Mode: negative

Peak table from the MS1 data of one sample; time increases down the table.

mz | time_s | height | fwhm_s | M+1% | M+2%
144.946 | 1120 | 5.1e0 | 3 | - | -
174.880 | 1120 | 1.5e1 | 6 | - | -
615.717 | 1120 | 6.5e0 | 5 | - | -
395.823 | 1120 | 2.0e0 | 4 | - | -
101.953 | 1121 | 5.1e0 | 3 | - | -
115.919 | 1121 | 6.1e0 | 7 | - | -
117.938 | 1121 | 2.0e0 | 5 | - | -
218.868 | 1122 | 1.8e1 | 5 | - | -
160.895 | 1122 | 1.2e1 | 4 | - | -
508.714 | 1122 | 4.1e0 | 3 | - | -
206.967 | 1122 | 1.5e1 | 6 | - | -
162.985 | 1123 | 1.8e1 | 7 | - | -
132.866 | 1123 | 7.0e0 | 4 | - | -
158.888 | 1123 | 6.5e0 | 3 | - | -
100.927 | 1123 | 4.1e0 | 7 | - | -
487.761 | 1123 | 2.0e0 | 7 | - | -
142.936 | 1124 | 3.0e0 | 4 | - | -
307.859 | 1124 | 1.7e1 | 4 | - | -
206.972 | 1124 | 1.7e1 | 8 | - | -
161.891 | 1124 | 8.7e0 | 6 | - | -
219.832 | 1124 | 3.0e0 | 4 | - | -
134.983 | 1125 | 1.4e1 | 3 | - | -
234.904 | 1125 | 4.1e0 | 6 | - | -
230.866 | 1125 | 5.1e0 | 5 | - | -
117.934 | 1125 | 4.1e0 | 3 | - | -
188.866 | 1125 | 2.7e0 | 4 | - | -
217.861 | 1126 | 2.1e1 | 4 | - | -
178.974 | 1126 | 1.6e1 | 5 | - | -
128.929 | 1126 | 4.1e0 | 4 | - | -
264.865 | 1126 | 3.0e0 | 3 | - | -
262.858 | 1127 | 1.8e1 | 6 | - | -
129.880 | 1127 | 7.1e0 | 6 | - | -
175.871 | 1128 | 5.1e0 | 3 | - | -
233.909 | 1128 | 4.1e0 | 4 | - | -
269.819 | 1128 | 2.0e0 | 4 | - | -
150.920 | 1128 | 8.1e0 | 4 | - | -
297.815 | 1128 | 3.0e0 | 5 | - | -
194.907 | 1129 | 2.0e0 | 3 | - | -
217.858 | 1129 | 1.4e1 | 5 | - | -
364.809 | 1129 | 3.0e0 | 5 | - | -
616.750 | 1129 | 2.0e0 | 4 | - | -
346.804 | 1130 | 3.0e0 | 5 | - | -
162.976 | 1130 | 1.5e1 | 7 | - | -
146.889 | 1130 | 1.0e1 | 4 | - | -
151.914 | 1130 | 6.1e0 | 3 | - | -
128.889 | 1131 | 2.0e0 | 5 | - | -
184.892 | 1131 | 3.0e0 | 4 | - | -
498.734 | 1132 | 5.1e0 | 4 | - | -
134.983 | 1133 | 1.2e1 | 7 | - | -
164.896 | 1133 | 7.1e0 | 4 | - | -
136.908 | 1133 | 6.1e0 | 3 | - | -
103.950 | 1133 | 3.0e0 | 5 | - | -
205.873 | 1133 | 2.0e0 | 4 | - | -
105.932 | 1134 | 8.1e0 | 3 | - | -
178.973 | 1135 | 1.2e1 | 9 | - | -
156.886 | 1135 | 7.6e0 | 5 | - | -
523.706 | 1135 | 4.1e0 | 3 | - | -
335.806 | 1135 | 3.0e0 | 5 | - | -
118.992 | 1136 | 1.3e1 | 2 | - | -
172.849 | 1136 | 3.0e0 | 4 | - | -
216.880 | 1136 | 2.0e0 | 5 | - | -
352.848 | 1136 | 1.1e1 | 4 | - | -
192.890 | 1136 | 3.0e0 | 5 | - | -
138.910 | 1137 | 2.0e0 | 4 | - | -
162.980 | 1137 | 1.6e1 | 5 | - | -
262.853 | 1137 | 1.3e1 | 7 | - | -
128.935 | 1137 | 2.0e0 | 6 | - | -
147.886 | 1138 | 5.1e0 | 6 | - | -
164.889 | 1138 | 8.1e0 | 2 | - | -
134.988 | 1139 | 1.7e1 | 8 | - | -
388.795 | 1139 | 4.1e0 | 3 | - | -
326.856 | 1139 | 2.0e0 | 4 | - | -
496.762 | 1139 | 2.0e0 | 3 | - | -
148.905 | 1139 | 5.1e0 | 4 | - | -
173.873 | 1140 | 2.5e1 | 4 | - | -
162.976 | 1140 | 1.6e1 | 4 | - | -
352.847 | 1140 | 1.2e1 | 4 | - | -
105.942 | 1140 | 4.1e0 | 6 | - | -
173.869 | 1141 | 2.6e1 | 13 | - | -
117.934 | 1141 | 4.1e0 | 8 | - | -
132.907 | 1141 | 5.1e0 | 3 | - | -
174.877 | 1142 | 1.4e1 | 8 | - | -
114.949 | 1142 | 2.0e0 | 5 | - | -
183.015 | 1142 | 1.8e1 | 18 | - | -
145.930 | 1142 | 1.4e1 | 6 | - | -
159.891 | 1142 | 9.1e0 | 4 | - | -
162.891 | 1143 | 1.5e1 | 6 | - | -
150.915 | 1143 | 9.1e0 | 5 | - | -
188.931 | 1143 | 4.1e0 | 3 | - | -
100.926 | 1143 | 3.0e0 | 3 | - | -
130.884 | 1143 | 2.3e0 | 4 | - | -
146.941 | 1144 | 2.1e1 | 7 | - | -
116.926 | 1144 | 1.5e1 | 6 | - | -
100.958 | 1144 | 4.8e0 | 3 | - | -
105.942 | 1144 | 4.1e0 | 6 | - | -
656.641 | 1144 | 2.0e0 | 6 | - | -
234.912 | 1144 | 6.1e0 | 3 | - | -
342.813 | 1144 | 4.1e0 | 2 | - | -
118.991 | 1145 | 8.1e0 | 6 | - | -
140.904 | 1145 | 4.1e0 | 3 | - | -
162.938 | 1145 | 2.0e0 | 4 | - | -
379.776 | 1146 | 7.1e0 | 4 | - | -
103.951 | 1146 | 3.0e0 | 4 | - | -
497.720 | 1146 | 3.0e0 | 5 | - | -
339.829 | 1147 | 3.0e0 | 4 | - | -
646.624 | 1148 | 2.0e0 | 6 | - | -
130.881 | 1149 | 4.5e0 | 4 | - | -
132.870 | 1149 | 4.1e0 | 4 | - | -
103.923 | 1149 | 1.1e1 | 6 | - | -
178.978 | 1149 | 1.1e1 | 9 | - | -
180.896 | 1149 | 5.9e0 | 6 | - | -
150.919 | 1149 | 4.1e0 | 3 | - | -
129.879 | 1150 | 4.1e0 | 9 | - | -
172.878 | 1150 | 3.0e0 | 5 | - | -
160.900 | 1151 | 1.1e1 | 5 | - | -
134.987 | 1151 | 1.1e1 | 2 | - | -
146.937 | 1152 | 1.7e1 | 9 | - | -
217.855 | 1152 | 7.1e0 | 5 | - | -
134.869 | 1152 | 6.1e0 | 8 | - | -
116.930 | 1153 | 1.6e1 | 5 | - | -
160.897 | 1153 | 1.3e1 | 4 | - | -
150.913 | 1153 | 7.1e0 | 5 | - | -
161.927 | 1153 | 3.0e0 | 5 | - | -
173.870 | 1154 | 1.5e1 | 4 | - | -
353.854 | 1154 | 2.0e0 | 3 | - | -
105.938 | 1155 | 6.1e0 | 4 | - | -
334.784 | 1155 | 5.1e0 | 4 | - | -
129.888 | 1155 | 2.0e0 | 4 | - | -
206.974 | 1156 | 1.9e1 | 5 | - | -
164.894 | 1156 | 9.1e0 | 6 | - | -
210.950 | 1156 | 5.1e0 | 4 | - | -
218.866 | 1157 | 1.1e1 | 4 | - | -
103.918 | 1157 | 1.0e1 | 6 | - | -
156.887 | 1157 | 4.1e0 | 5 | - | -
104.922 | 1158 | 4.1e0 | 3 | - | -
118.937 | 1159 | 5.1e0 | 4 | - | -
235.924 | 1159 | 5.1e0 | 2 | - | -
118.995 | 1160 | 1.0e1 | 9 | - | -
352.855 | 1160 | 9.1e0 | 5 | - | -
116.926 | 1160 | 1.6e1 | 13 | - | -
134.987 | 1160 | 1.5e1 | 8 | - | -
183.014 | 1161 | 2.0e1 | 11 | - | -
118.991 | 1161 | 1.1e1 | 5 | - | -
379.767 | 1161 | 4.1e0 | 2 | - | -
173.872 | 1162 | 1.6e1 | 8 | - | -
161.894 | 1162 | 7.1e0 | 4 | - | -
469.778 | 1162 | 8.1e0 | 5 | - | -
150.917 | 1162 | 6.1e0 | 7 | - | -
456.774 | 1163 | 3.0e0 | 4 | - | -
117.930 | 1164 | 3.0e0 | 3 | - | -
140.898 | 1164 | 3.0e0 | 2 | - | -
180.895 | 1165 | 5.1e0 | 6 | - | -
144.898 | 1165 | 4.1e0 | 6 | - | -
235.920 | 1166 | 5.1e0 | 4 | - | -
118.988 | 1167 | 7.9e0 | 5 | - | -
